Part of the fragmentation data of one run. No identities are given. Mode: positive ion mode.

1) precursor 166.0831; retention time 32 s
mz: 84.9539 91.9328 103.0442 107.0861 120.0749 120.9766 125.9817 144.0030 162.0036 166.0811
Height: 39 6 6 10 100 6 10 8 9 12

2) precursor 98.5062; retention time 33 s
mz: 86.9090 86.9987 96.0027 97.0032
Height: 5 73 100 7

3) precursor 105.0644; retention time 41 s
mz: 79.0515 91.0043 95.0431 103.0477 105.0635
Height: 7 8 11 6 100

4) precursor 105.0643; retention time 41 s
mz: 75.9353 79.0463 88.0182 88.9237 99.0167 103.0462 105.0637
Height: 4 13 9 6 7 10 100

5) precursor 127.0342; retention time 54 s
mz: 84.9542 88.0170 98.0537 98.9792 99.0847 102.9631 108.0405 109.0220 127.0344
Height: 24 10 7 6 4 7 10 41 100

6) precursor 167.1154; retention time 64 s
mz: 84.9518 97.0152 108.0342 124.0205 139.1191 143.8218 148.0798 161.0637 162.0010 167.1142
Height: 100 16 18 11 22 11 13 21 13 33

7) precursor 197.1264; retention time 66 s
mz: 98.0564 100.0739 112.0709 121.0613 124.1057 154.0678 169.1319 170.9789 187.0065 197.1273
Height: 7 5 4 4 13 10 14 5 4 100

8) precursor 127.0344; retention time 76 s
mz: 80.9405 82.0586 84.9529 102.9631 108.9046 109.0246 109.0504 110.0225 120.9777 127.0339
Height: 4 4 14 6 5 34 6 5 4 100

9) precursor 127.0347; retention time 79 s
mz: 81.0264 82.0597 84.9527 98.0535 99.0384 102.9355 108.9103 109.0222 113.0135 127.0347
Height: 3 3 24 5 5 4 3 27 4 100

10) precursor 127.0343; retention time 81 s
mz: 81.0303 82.0303 84.9523 85.9531 93.0128 97.0203 102.9722 108.0360 109.0229 127.0351
Height: 13 5 14 4 5 5 6 8 52 100

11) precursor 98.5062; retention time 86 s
mz: 77.9945 86.0007 86.9968 95.0085 96.0034 96.0284 96.1248
Height: 14 8 100 11 54 7 7

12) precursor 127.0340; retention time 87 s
mz: 84.9520 109.0229 113.0485 127.0345
Height: 29 71 14 100

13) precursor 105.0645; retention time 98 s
mz: 79.0486 84.0050 103.0409 103.0582 105.0653
Height: 11 10 11 8 100

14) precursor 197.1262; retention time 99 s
mz: 86.0917 99.0370 99.0773 100.0702 124.1041 134.0501 151.9430 154.0715 169.1295 197.1255
Height: 3 4 3 4 8 3 3 16 10 100

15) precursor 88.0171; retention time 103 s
mz: 86.0014
Height: 100

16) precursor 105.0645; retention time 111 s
mz: 86.0529 95.0399 105.0639
Height: 11 5 100

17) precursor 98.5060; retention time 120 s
mz: 77.9924 80.9646 86.9065 87.0013 87.1139 87.9965 96.0020
Height: 24 15 35 100 38 33 26

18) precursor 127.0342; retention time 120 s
mz: 81.0212 82.0601 84.9529 96.0526 98.0544 102.9613 109.0216 127.0347
Height: 9 12 19 6 8 6 30 100

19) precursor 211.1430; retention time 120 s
mz: 86.0888 98.0516 114.0824 138.1248 154.0708 155.0742 164.1032 183.1484 194.1221 211.1407
Height: 15 9 4 5 8 4 4 11 4 100

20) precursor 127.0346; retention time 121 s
mz: 82.0582 84.9527 97.9853 99.0361 102.9629 109.0230 114.0036 127.0349
Height: 6 15 5 7 12 46 6 100

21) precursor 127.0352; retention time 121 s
mz: 84.0118 84.0398 84.9519 91.9325 97.0005 109.0229 110.0267 127.0347
Height: 3 4 39 3 3 36 3 100

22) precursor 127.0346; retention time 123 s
mz: 81.0235 82.0559 84.9520 88.0180 108.0421 109.0237 114.9587 115.0043 120.9767 127.0341
Height: 9 6 19 4 8 26 4 4 4 100

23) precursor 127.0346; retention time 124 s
mz: 81.0266 84.9524 97.0007 98.9964 102.9653 109.0229 127.0352
Height: 8 19 4 3 5 26 100

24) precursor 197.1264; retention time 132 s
mz: 80.9421 100.0705 124.1116 141.1338 150.1066 152.0533 154.0694 169.1335 192.9774 197.1265
Height: 2 3 4 3 2 2 9 10 2 100

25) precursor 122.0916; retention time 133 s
mz: 77.0352 79.0463 88.0162 103.0476 105.0642 110.0142 110.0335 122.0910
Height: 11 8 4 12 100 7 5 14

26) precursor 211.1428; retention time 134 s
mz: 86.0894 98.0543 114.0859 138.1224 144.9502 154.0693 156.0347 183.1485 194.1199 211.1409
Height: 8 5 5 4 3 4 2 10 2 100

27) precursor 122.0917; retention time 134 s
mz: 88.0274 98.9857 99.9429 105.0641 106.0655 122.0899
Height: 8 5 11 100 10 27

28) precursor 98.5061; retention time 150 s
mz: 77.9916 85.9981 86.9993 90.9408 96.0023
Height: 7 12 45 13 100

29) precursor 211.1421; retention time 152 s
mz: 86.0897 87.0943 98.0524 108.9523 114.0832 122.0771 138.1350 154.0703 183.1424 211.1416
Height: 11 3 6 2 3 2 2 5 6 100

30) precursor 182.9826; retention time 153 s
mz: 99.0489 113.9590 117.9296 127.1181 131.9676 141.9530 148.9755 155.1135 159.9657 177.9751
Height: 12 11 11 13 11 26 11 14 100 19

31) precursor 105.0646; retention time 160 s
mz: 90.0159 105.0637
Height: 11 100

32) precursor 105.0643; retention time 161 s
mz: 90.0183 93.0137 103.0484 105.0631
Height: 9 5 12 100

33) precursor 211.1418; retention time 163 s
mz: 86.0903 102.0896 125.0655 138.1225 154.0688 160.0248 168.0384 183.1447 184.0192 211.1431
Height: 19 3 6 6 8 5 4 11 4 100

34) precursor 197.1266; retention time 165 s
mz: 98.0532 124.1069 137.0141 137.0991 141.1327 152.9793 154.0689 169.1317 180.1115 197.1269
Height: 7 9 3 5 5 5 9 16 3 100

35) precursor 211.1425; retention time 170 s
mz: 86.0895 87.0922 114.0889 149.0574 152.0233 152.0478 183.1483 185.1122 200.0512 211.1415
Height: 20 4 5 6 5 3 8 3 4 100

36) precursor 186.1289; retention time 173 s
mz: 86.0903 130.0085 132.9626 140.1036 152.0602 160.0240 161.0511 163.1130 181.1226 181.9514
Height: 66 16 15 21 19 16 17 100 34 20

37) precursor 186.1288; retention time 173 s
mz: 75.0205 107.0494 120.9764 127.0893 145.1017 161.0683 163.1131 164.1138 180.0163 181.1220
Height: 16 27 14 26 33 23 100 17 17 35

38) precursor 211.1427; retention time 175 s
mz: 86.0892 98.0527 154.0679 156.1463 162.0035 172.9476 181.0137 183.0650 183.1437 211.1410
Height: 20 7 6 3 2 4 2 2 2 100

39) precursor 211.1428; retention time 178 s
mz: 84.9532 86.0897 91.0486 98.0532 105.0239 114.0882 154.0763 155.0737 183.1450 211.1416
Height: 5 16 3 6 3 6 3 5 7 100

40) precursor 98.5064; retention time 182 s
mz: 79.0115 85.9990 86.9971 87.0522 95.0070 96.0023 97.0061
Height: 13 5 23 10 16 100 17

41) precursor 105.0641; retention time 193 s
mz: 84.0063 86.9423 101.0134 103.0366 105.0626
Height: 18 5 9 5 100

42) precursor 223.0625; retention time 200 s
mz: 81.0589 84.9519 159.9611 164.0835 167.9246 169.0314 181.1304 207.0254 209.0118 223.0627
Height: 11 19 14 13 12 17 17 12 43 100

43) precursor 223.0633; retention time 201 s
mz: 119.0815 152.9446 169.0337 171.0114 191.0015 207.0250 209.0092 213.0074 218.9523 223.0627
Height: 12 11 21 14 25 17 26 12 13 100

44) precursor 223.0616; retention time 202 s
mz: 84.9585 98.0540 136.0748 137.0045 151.0062 153.9579 190.9761 191.9788 207.0372 209.0094
Height: 50 39 63 58 63 76 89 100 37 55

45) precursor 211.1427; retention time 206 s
mz: 86.0909 98.0527 100.0723 114.0878 123.1115 146.9978 160.9068 183.1456 201.0109 211.1414
Height: 21 9 6 23 6 7 6 15 6 100

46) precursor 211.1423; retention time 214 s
mz: 86.0898 98.0565 127.0808 138.1230 147.0976 154.0693 162.0059 183.1487 199.1024 211.1411
Height: 17 11 3 6 4 6 3 8 4 100

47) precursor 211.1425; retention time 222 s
mz: 86.0868 98.0541 113.0657 114.0874 143.1169 152.0211 154.0728 155.1501 186.9968 211.1407
Height: 23 8 5 10 5 5 16 11 5 100

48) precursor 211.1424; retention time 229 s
mz: 86.0898 93.0170 98.0519 111.0398 116.9853 127.0826 154.0704 162.0059 189.0684 211.1416
Height: 18 5 4 3 4 4 7 7 4 100

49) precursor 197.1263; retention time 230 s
mz: 98.0583 137.0664 146.0430 154.0701 154.9581 169.1304 173.0765 193.0007 194.0983 197.1259
Height: 3 3 3 13 4 10 3 4 3 100

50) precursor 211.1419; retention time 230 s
mz: 86.0897 98.0502 110.0554 114.0873 138.1240 153.0589 155.0735 167.9541 183.1465 211.1427
Height: 13 8 6 5 15 6 5 4 10 100

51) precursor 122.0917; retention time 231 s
mz: 103.0501 105.0644 109.0209 122.0891
Height: 11 100 8 19

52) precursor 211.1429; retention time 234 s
mz: 86.0890 98.0520 99.0581 114.0837 126.0747 138.1218 183.1449 185.1606 201.0043 211.1411
Height: 14 5 6 5 11 10 12 7 5 100

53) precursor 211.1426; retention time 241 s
mz: 86.0885 98.0525 114.0835 138.1224 149.0144 155.0781 183.1489 186.9602 188.0871 211.1414
Height: 11 14 5 4 5 8 13 5 4 100

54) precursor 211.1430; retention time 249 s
mz: 86.0899 98.0549 99.0856 127.0940 130.9888 138.1249 149.0057 183.0137 183.1477 211.1456
Height: 21 7 5 5 4 5 5 5 8 100

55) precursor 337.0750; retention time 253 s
mz: 160.0058 167.0123 231.1501 252.0113 265.0618 269.9895 273.0616 318.0538 332.1269 337.0740
Height: 7 6 6 7 7 8 11 10 9 100

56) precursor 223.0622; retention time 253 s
mz: 139.9598 141.9621 153.9826 159.9635 164.9337 165.9898 180.9639 198.9916 204.9265 209.0070
Height: 51 60 44 47 70 49 53 58 51 100

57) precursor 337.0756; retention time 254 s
mz: 147.9953 168.0339 184.9864 201.9654 208.0933 226.0131 302.1136 322.9924 331.1087 337.0752
Height: 8 7 11 7 7 7 7 7 9 100

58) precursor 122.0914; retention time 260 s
mz: 79.0472 98.9933 105.0652 120.0371 122.0883
Height: 27 6 100 5 30

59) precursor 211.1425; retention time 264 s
mz: 85.0336 86.0529 86.0896 98.0546 138.1250 146.9862 172.0169 175.0162 183.1451 211.1400
Height: 5 6 27 28 7 5 7 4 20 100

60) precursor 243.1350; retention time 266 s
mz: 97.0893 120.0763 163.0810 178.0407 193.0052 198.1847 211.0786 219.0754 237.0365 243.1333
Height: 8 8 7 12 9 7 11 11 11 100

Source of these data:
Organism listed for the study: Homo sapiens
Instrument: maXis
Sample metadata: material: culture supernatant; medium: tryptic soy broth; setting: aerobic; strain: Enterococcus faecalis TX1322; method: C18 reverse phase, positive ESI, maXis Impact HD; extract: SPE, 100% methanol elution
Data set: HMP cultures full set
